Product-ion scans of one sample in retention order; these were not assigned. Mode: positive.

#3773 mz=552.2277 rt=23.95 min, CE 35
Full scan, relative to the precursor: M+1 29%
(165.0254,151) / (181.9863,1000)

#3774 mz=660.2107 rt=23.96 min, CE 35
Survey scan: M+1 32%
(215.1038,236) / (249.0024,1000) / (255.0355,433) / (280.9079,965) / (305.3328,229) / (333.1647,259) / (343.3707,384) / (369.0818,141) / (412.8404,140) / (434.9521,188) / (461.0239,664) / (495.7569,434) / (508.1815,338) / (514.2748,484) / (523.2761,204) / (525.1289,300) / (527.8836,577) / (541.7718,547) / (588.6259,454) / (600.5667,612) / (617.7234,518) / (642.0817,622)

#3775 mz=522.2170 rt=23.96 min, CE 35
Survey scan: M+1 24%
(165.0257,155) / (182.0080,1000) / (183.0310,161)

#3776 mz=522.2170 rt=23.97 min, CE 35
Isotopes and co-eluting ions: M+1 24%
(165.0568,181) / (165.8881,96) / (182.0648,1000) / (183.0751,831) / (315.1653,57) / (390.2338,112) / (391.1880,125)

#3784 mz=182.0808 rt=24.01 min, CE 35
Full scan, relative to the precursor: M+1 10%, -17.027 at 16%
(135.9923,245) / (164.9471,1000)

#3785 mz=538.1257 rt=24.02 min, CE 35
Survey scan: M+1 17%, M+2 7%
(231.1262,65) / (306.0989,118) / (317.0541,61) / (334.0573,1000) / (409.1086,729) / (520.2249,117)

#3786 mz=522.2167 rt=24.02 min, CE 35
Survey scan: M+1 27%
(165.0147,185) / (181.9951,1000) / (183.0605,188)

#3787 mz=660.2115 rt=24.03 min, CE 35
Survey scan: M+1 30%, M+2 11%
(212.8455,298) / (262.9977,214) / (285.3200,425) / (355.3594,203) / (391.4166,132) / (410.3400,349) / (448.2681,657) / (460.1859,908) / (479.2351,307) / (506.2751,135) / (520.1160,121) / (529.0751,172) / (531.2150,143) / (562.3480,583) / (567.1588,604) / (575.4223,522) / (614.3210,229) / (624.1849,738) / (641.5046,155) / (642.3503,1000)

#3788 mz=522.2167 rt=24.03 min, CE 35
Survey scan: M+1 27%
(165.0449,153) / (166.0096,65) / (182.0193,1000) / (183.0819,440) / (314.3694,42) / (390.3187,100) / (391.1943,67)

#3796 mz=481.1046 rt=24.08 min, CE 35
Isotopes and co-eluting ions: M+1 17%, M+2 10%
(352.0996,1000) / (463.1761,67)

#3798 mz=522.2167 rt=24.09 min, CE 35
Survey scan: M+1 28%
(165.0848,177) / (166.1406,68) / (181.9821,1000) / (183.0582,570) / (390.2943,61) / (391.2625,87)

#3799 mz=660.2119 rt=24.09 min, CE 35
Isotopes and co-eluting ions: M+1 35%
(190.8331,134) / (206.1937,123) / (259.2349,678) / (261.2138,83) / (305.8438,88) / (316.7403,137) / (320.3481,207) / (377.0097,65) / (392.2711,279) / (415.2513,410) / (417.0886,189) / (459.0707,202) / (460.0947,115) / (478.9792,158) / (497.2278,85) / (505.5203,328) / (520.0945,1000) / (631.2325,432) / (641.5871,88)

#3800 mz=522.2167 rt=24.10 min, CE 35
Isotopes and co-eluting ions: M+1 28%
(165.0830,129) / (182.0443,1000) / (182.9685,140)

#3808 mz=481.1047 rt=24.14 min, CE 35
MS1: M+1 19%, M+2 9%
(352.0988,1000) / (463.1991,64)

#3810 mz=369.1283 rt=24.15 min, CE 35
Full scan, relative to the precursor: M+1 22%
(165.0630,101) / (182.0388,1000)

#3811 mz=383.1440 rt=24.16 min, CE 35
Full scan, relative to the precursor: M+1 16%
(203.0921,99) / (217.1665,64) / (221.1142,102) / (227.0546,45) / (245.1743,97) / (263.0698,656) / (347.1695,134) / (348.2630,48) / (365.1551,1000)

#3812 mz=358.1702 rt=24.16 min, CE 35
(114.9615,56) / (196.1191,54) / (208.8040,148) / (258.0222,81) / (258.8833,322) / (294.2905,242) / (295.0569,1000) / (340.1783,267) / (340.9185,534)

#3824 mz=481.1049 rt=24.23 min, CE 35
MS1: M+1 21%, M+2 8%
(352.1196,1000) / (353.1125,157) / (463.2176,55)

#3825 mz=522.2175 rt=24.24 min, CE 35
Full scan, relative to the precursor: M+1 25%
(165.0307,171) / (182.0307,1000) / (314.0910,50)

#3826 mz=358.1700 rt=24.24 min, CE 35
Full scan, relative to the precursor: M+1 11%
(114.8978,63) / (196.1690,218) / (208.8390,99) / (225.9946,65) / (258.2686,74) / (258.9633,247) / (294.1551,193) / (295.0363,1000) / (338.8025,44) / (340.7301,738)

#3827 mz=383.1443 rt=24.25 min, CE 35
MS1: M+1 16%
(203.0844,72) / (217.0557,70) / (221.0898,99) / (227.1218,40) / (245.1316,77) / (263.0800,625) / (347.1813,140) / (348.2021,60) / (365.1725,1000)

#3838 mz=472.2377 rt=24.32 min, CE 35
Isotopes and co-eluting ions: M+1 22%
(174.0977,134) / (241.1119,69) / (244.2874,41) / (258.2065,82) / (258.9619,252) / (264.1313,1000) / (294.9496,449) / (339.8186,179) / (340.9618,84) / (408.4425,50) / (453.2940,65) / (454.3982,157)

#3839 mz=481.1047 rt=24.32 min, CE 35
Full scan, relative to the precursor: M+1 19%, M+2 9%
(352.0989,1000) / (353.1263,164) / (463.2025,66)

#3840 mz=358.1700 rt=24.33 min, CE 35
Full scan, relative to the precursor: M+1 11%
(114.9779,89) / (132.9741,47) / (151.0731,59) / (177.9257,58) / (178.9190,54) / (196.0639,174) / (208.8815,190) / (226.1125,65) / (257.7840,62) / (258.8651,506) / (295.1425,1000) / (339.7406,95) / (340.3652,271) / (340.9724,490)

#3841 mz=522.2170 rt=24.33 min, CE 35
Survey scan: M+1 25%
(165.0242,146) / (181.9883,1000) / (314.1168,42) / (359.3532,53) / (360.1129,42) / (504.1595,58)

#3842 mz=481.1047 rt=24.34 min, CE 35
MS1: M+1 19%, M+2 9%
(352.1863,454) / (353.1090,932) / (354.1132,1000) / (464.1958,95) / (465.1927,85)

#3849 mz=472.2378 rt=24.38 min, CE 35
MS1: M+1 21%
(174.1881,168) / (222.9526,50) / (258.1567,65) / (258.8904,239) / (264.2143,1000) / (295.0443,306) / (339.7186,167) / (340.8159,150) / (454.2019,115)

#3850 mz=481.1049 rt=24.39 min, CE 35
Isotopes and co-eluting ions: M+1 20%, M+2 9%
(352.1055,1000) / (353.1249,243) / (463.1994,66)

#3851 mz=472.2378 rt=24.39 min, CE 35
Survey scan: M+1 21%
(133.0661,52) / (245.1812,64) / (264.0403,1000) / (265.0712,234) / (294.9913,309) / (296.0726,61) / (339.6511,157) / (455.0388,181) / (455.7815,47)

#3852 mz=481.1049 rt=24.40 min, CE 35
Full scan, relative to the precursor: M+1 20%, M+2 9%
(352.1041,413) / (353.1613,951) / (354.1434,1000) / (464.1625,86) / (465.1631,84)

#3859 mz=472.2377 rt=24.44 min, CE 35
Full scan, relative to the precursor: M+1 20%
(174.0857,84) / (258.9354,168) / (264.0148,1000) / (294.3178,70) / (295.0241,237) / (339.3578,55) / (340.0172,83) / (454.2889,57)

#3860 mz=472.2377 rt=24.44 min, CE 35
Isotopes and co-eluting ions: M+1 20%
(132.9228,59) / (173.8691,47) / (175.1076,43) / (195.9225,43) / (245.0453,213) / (258.1653,51) / (258.8997,168) / (260.0972,56) / (263.9515,1000) / (264.9403,301) / (294.8716,312) / (295.9726,125) / (311.1152,217) / (340.3503,97) / (342.1060,77) / (408.8983,42) / (416.4635,71) / (427.1256,60) / (454.2509,151) / (455.3151,133)

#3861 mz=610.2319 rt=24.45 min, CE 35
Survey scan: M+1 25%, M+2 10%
(207.1870,152) / (231.2550,219) / (239.2269,113) / (244.2371,44) / (245.0642,158) / (267.1042,140) / (274.1122,60) / (306.1799,332) / (337.9919,88) / (339.0612,132) / (363.4416,111) / (381.3987,106) / (424.3586,66) / (425.4407,87) / (429.4832,84) / (445.1980,73) / (447.2746,96) / (470.2963,547) / (478.4453,575) / (479.5383,101) / (480.4580,56) / (481.4100,43) / (490.7067,227) / (497.0993,149) / (542.0215,189) / (547.3459,75) / (549.9039,165) / (563.2628,44) / (574.1663,49) / (578.5535,149) / (591.2053,309) / (592.3759,1000) / (593.3680,138)

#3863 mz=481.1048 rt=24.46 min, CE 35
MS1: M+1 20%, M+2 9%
(352.1526,402) / (353.1397,1000) / (354.1353,944) / (464.2159,91) / (465.2935,78)

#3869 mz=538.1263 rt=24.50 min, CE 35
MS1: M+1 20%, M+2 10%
(231.0801,69) / (306.0235,121) / (317.1304,51) / (334.0649,1000) / (409.0772,674) / (520.2213,117)

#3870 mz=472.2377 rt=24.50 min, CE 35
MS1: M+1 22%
(132.9338,86) / (174.1543,119) / (227.2490,48) / (229.2257,51) / (245.0460,83) / (246.2829,95) / (258.8232,234) / (260.1088,47) / (263.9782,1000) / (265.1869,445) / (294.8878,382) / (295.9146,105) / (311.2736,64) / (340.2181,96) / (340.9362,68) / (357.4094,44) / (409.1203,42) / (428.7855,66) / (455.3246,78) / (456.3119,70)

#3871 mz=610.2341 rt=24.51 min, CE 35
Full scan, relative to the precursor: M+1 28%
(177.1125,89) / (189.0478,55) / (260.9305,69) / (266.9079,340) / (298.8066,78) / (309.1799,127) / (319.7454,42) / (323.1761,47) / (338.8005,60) / (381.2029,50) / (399.3769,112) / (434.0295,55) / (438.1359,177) / (440.4179,594) / (447.2108,220) / (462.8417,127) / (470.1868,792) / (478.3932,108) / (479.4006,115) / (481.1367,89) / (486.1763,69) / (506.4928,191) / (512.3350,60) / (537.1967,75) / (560.6073,241) / (564.2932,228) / (566.3235,78) / (574.4880,103) / (575.1018,177) / (591.5563,1000) / (592.2609,533) / (600.3710,158)

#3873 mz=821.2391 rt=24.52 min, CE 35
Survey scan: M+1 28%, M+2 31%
(286.9335,133) / (364.8261,357) / (366.1056,378) / (431.0722,282) / (439.0832,431) / (481.0923,476) / (516.4222,401) / (560.1994,256) / (612.4714,386) / (613.2173,178) / (618.4354,461) / (687.5591,148) / (754.5353,1000) / (759.6716,274) / (777.4204,751)

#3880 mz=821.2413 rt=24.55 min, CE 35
(301.1147,427) / (316.3219,138) / (346.6836,88) / (364.9380,246) / (534.1247,314) / (634.1090,348) / (644.9013,224) / (672.3606,288) / (690.3825,334) / (749.6592,405) / (760.0050,292) / (799.6918,1000)

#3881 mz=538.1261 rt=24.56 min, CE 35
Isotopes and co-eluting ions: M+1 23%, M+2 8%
(231.1354,61) / (306.0850,105) / (307.0558,40) / (317.0178,46) / (334.0445,1000) / (335.0832,404) / (409.0744,815) / (410.0921,340) / (520.1848,107) / (521.2054,75)

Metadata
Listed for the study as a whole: Petroselinum crispum, blank sample
Mass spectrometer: LTQ-FT (Thermo Fisher Scientific)
Sample: treatment: cultivation shelf grown; cultivar: Paramount; tissue: root; organism: Petroselinum crispum
Dataset: LC-MS analysis of parsley
Accession: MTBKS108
